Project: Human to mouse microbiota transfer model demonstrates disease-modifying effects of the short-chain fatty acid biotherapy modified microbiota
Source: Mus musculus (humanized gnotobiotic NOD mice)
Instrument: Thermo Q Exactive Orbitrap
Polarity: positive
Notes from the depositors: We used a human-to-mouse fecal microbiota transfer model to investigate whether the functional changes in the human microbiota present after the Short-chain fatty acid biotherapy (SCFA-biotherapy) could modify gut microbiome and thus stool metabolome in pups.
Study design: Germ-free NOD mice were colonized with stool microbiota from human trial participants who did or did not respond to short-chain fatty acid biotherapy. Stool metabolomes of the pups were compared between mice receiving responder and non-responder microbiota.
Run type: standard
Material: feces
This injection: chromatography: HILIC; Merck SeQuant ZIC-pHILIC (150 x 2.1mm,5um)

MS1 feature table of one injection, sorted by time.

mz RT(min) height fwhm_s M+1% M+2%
377.230 3.36 2.1e5 19 - -
417.333 3.36 2.1e5 14 - -
547.405 3.36 1.9e5 16 - -
356.352 3.36 1.0e5 10 - -
338.505 3.36 1.0e5 5 - -
465.128 3.38 7.4e5 22 - -
355.070 3.38 6.0e5 27 - -
149.045 3.38 5.7e5 28 - -
392.110 3.38 5.4e5 26 - -
167.056 3.38 5.0e5 20 - -
338.299 3.38 4.5e5 9 - -
300.701 3.38 2.0e5 16 - -
190.072 3.39 5.1e5 26 - -
331.321 3.39 3.9e5 26 - -
367.377 3.39 3.4e5 20 - -
173.133 3.39 3.4e5 25 - -
403.233 3.39 3.0e5 25 - -
297.279 3.39 2.3e5 7 - -
319.300 3.39 2.2e5 18 - -
311.127 3.39 1.9e5 16 - -
309.315 3.41 5.0e5 27 - -
208.170 3.41 4.2e5 28 - -
348.347 3.41 3.7e5 21 - -
394.352 3.41 3.6e5 29 - -
408.309 3.41 3.3e5 25 - -
311.295 3.41 2.7e5 27 - -
526.432 3.41 2.2e5 15 - -
342.270 3.41 1.8e5 20 - -
170.154 3.41 1.6e5 11 - -
364.342 3.42 9.0e5 28 - -
308.295 3.42 7.1e5 33 - -
361.330 3.42 6.7e5 22 - -
394.244 3.42 5.5e5 24 27 -
305.249 3.42 5.1e5 29 - -
347.315 3.42 5.0e5 22 - -
355.341 3.42 5.0e5 19 - -
438.379 3.42 4.7e5 22 - -
300.200 3.42 4.4e5 37 - -
321.242 3.42 3.7e5 24 - -
388.343 3.42 3.3e5 24 - -
466.126 3.42 3.1e5 24 - -
191.144 3.42 3.0e5 35 - -
587.278 3.42 2.5e5 15 - -
393.108 3.42 2.1e5 19 - -
169.196 3.42 1.9e5 7 - -
325.311 3.42 1.8e5 17 - -
570.458 3.42 1.7e5 16 - -
374.100 3.42 1.6e5 18 - -
372.242 3.42 1.4e5 14 - -
378.358 3.44 7.1e5 26 26 -
390.337 3.44 3.0e5 26 - -
299.140 3.44 2.8e5 13 - -
338.274 3.44 2.3e5 12 - -
163.148 3.44 2.2e5 20 - -
324.076 3.44 1.9e5 19 - -
923.603 3.44 1.4e5 15 - -
307.190 3.44 1.2e5 4 - -
322.274 3.45 6.0e5 27 - -
286.274 3.45 2.6e5 19 - -
114.074 3.45 2.3e5 24 - -
353.267 3.45 2.1e5 14 - -
381.298 3.45 1.8e5 12 - -
85.101 3.45 1.8e5 15 - -
307.264 3.45 1.4e5 7 - -
200.165 3.45 1.3e5 15 - -
334.311 3.47 7.7e5 25 33 -
287.222 3.47 4.2e5 33 - -
346.259 3.47 3.8e5 17 - -
502.375 3.47 3.6e5 29 - -
327.338 3.47 2.8e5 23 - -
300.080 3.47 2.3e5 18 - -
293.192 3.47 2.3e5 13 - -
370.332 3.47 2.1e5 11 - -
381.262 3.48 8.4e5 18 29 -
271.227 3.48 7.3e5 22 - -
316.285 3.48 5.4e5 18 27 -
350.306 3.48 4.4e5 34 - -
317.091 3.48 4.2e5 25 - -
295.300 3.48 3.7e5 33 - -
368.317 3.48 2.6e5 21 - -
424.363 3.48 2.6e5 22 - -
366.302 3.48 2.5e5 12 - -
295.227 3.50 6.5e5 21 - -
431.247 3.50 4.8e5 33 - -
281.249 3.50 4.1e5 22 - -
458.348 3.50 3.9e5 22 - -
335.118 3.50 2.5e5 19 - -
468.172 3.50 2.5e5 14 - -
399.251 3.50 2.4e5 23 - -
245.194 3.50 2.2e5 18 - -
95.246 3.50 2.2e5 16 - -
194.085 3.50 2.0e5 9 - -
309.299 3.50 1.7e5 21 - -
306.282 3.50 1.7e5 18 - -
348.274 3.50 1.6e5 16 - -
281.284 3.52 8.3e5 27 - -
318.228 3.52 6.3e5 17 - -
267.269 3.52 5.9e5 26 - -
376.303 3.52 5.0e5 21 - -
283.264 3.52 4.9e5 24 - -
353.325 3.52 3.9e5 24 - -
323.079 3.52 3.7e5 30 - -
293.287 3.52 3.7e5 27 - -
264.090 3.52 3.3e5 25 - -
607.254 3.52 3.0e5 16 - -
227.237 3.52 2.9e5 24 - -
85.101 3.52 2.7e5 18 - -
482.406 3.52 2.5e5 24 - -
351.200 3.52 2.3e5 9 - -
380.337 3.52 2.2e5 9 - -
634.454 3.52 2.1e5 20 - -
308.260 3.52 1.7e5 16 - -
253.253 3.53 1.0e6 23 - -
438.234 3.53 8.3e5 23 - -
330.264 3.53 6.5e5 21 - -
323.258 3.53 4.3e5 22 - -
269.248 3.53 4.2e5 30 - -
311.165 3.53 4.2e5 30 - -
370.296 3.53 3.5e5 21 - -
301.201 3.53 2.7e5 32 - -
377.193 3.53 2.7e5 19 - -
298.275 3.53 2.3e5 17 - -
365.345 3.53 2.3e5 18 - -
267.232 3.53 1.9e5 17 - -
468.245 3.53 1.8e5 17 - -
334.223 3.53 1.7e5 9 - -
277.180 3.55 9.2e5 26 16 -
299.062 3.55 9.2e5 32 27 -
307.227 3.55 8.0e5 22 - -
161.096 3.55 7.3e5 28 - -
207.032 3.55 6.1e5 32 - -
119.082 3.55 5.4e5 26 - -
555.318 3.55 4.1e5 26 - -
414.322 3.55 3.4e5 20 - -
285.222 3.55 3.4e5 23 - -
537.215 3.55 2.9e5 22 - -
343.154 3.55 2.7e5 24 - -
330.009 3.55 2.5e5 18 - -
250.055 3.55 2.4e5 16 - -
370.259 3.55 2.2e5 13 - -
314.269 3.55 2.2e5 13 - -
205.087 3.56 9.3e5 28 - -
267.172 3.56 9.0e5 26 - -
319.187 3.56 5.8e5 25 - -
263.237 3.56 5.8e5 26 - -
350.181 3.56 3.8e5 19 - -
165.055 3.56 3.7e5 11 - -
293.210 3.56 3.3e5 15 - -
584.263 3.56 3.2e5 17 - -
300.290 3.56 3.0e5 16 - -
474.271 3.56 2.1e5 11 - -
281.139 3.58 9.1e5 28 - -
457.239 3.58 6.7e5 26 - -
239.237 3.58 4.8e5 25 - -
324.290 3.58 3.8e5 24 - -
285.243 3.58 3.1e5 18 - -
282.052 3.58 2.7e5 19 - -
303.233 3.58 2.5e5 8 - -
326.270 3.58 2.4e5 21 - -
328.321 3.58 2.2e5 19 - -
321.167 3.58 2.0e5 14 - -
258.243 3.58 2.0e5 10 - -
312.254 3.58 1.9e5 9 - -
441.209 3.59 8.1e5 30 36 -
209.154 3.59 7.7e5 45 - -
367.238 3.59 5.4e5 31 - -
437.194 3.59 4.7e5 23 - -
249.060 3.59 3.6e5 30 - -
338.410 3.59 3.1e5 6 - -
337.236 3.59 2.4e5 10 - -
306.243 3.59 2.3e5 9 - -
322.321 3.59 2.2e5 26 - -
301.217 3.59 1.9e5 7 - -
281.165 3.59 1.9e5 17 - -
334.330 3.59 1.9e5 18 - -
297.277 3.59 1.8e5 6 - -
235.170 3.61 5.8e5 28 - -
309.138 3.61 5.6e5 13 - -
350.326 3.61 5.5e5 24 - -
203.107 3.61 4.4e5 24 - -
221.118 3.61 4.4e5 29 - -
269.211 3.61 3.3e5 21 - -
360.181 3.61 3.0e5 20 - -
366.284 3.61 2.8e5 19 - -
393.288 3.61 2.3e5 21 - -
142.123 3.61 2.2e5 18 - -
266.258 3.61 1.8e5 6 - -
285.207 3.61 1.8e5 12 - -
331.002 3.62 7.9e5 24 - -
297.291 3.62 3.7e5 23 - -
531.225 3.62 3.4e5 17 - -
313.144 3.62 2.3e5 24 - -
287.237 3.62 2.1e5 25 - -
277.129 3.64 7.7e5 19 - -
294.207 3.64 7.7e5 23 - -
261.243 3.64 7.2e5 24 - -
255.232 3.64 7.1e5 19 - -
332.279 3.64 6.6e5 27 - -
592.138 3.64 6.3e5 21 - -
241.217 3.64 4.4e5 29 - -
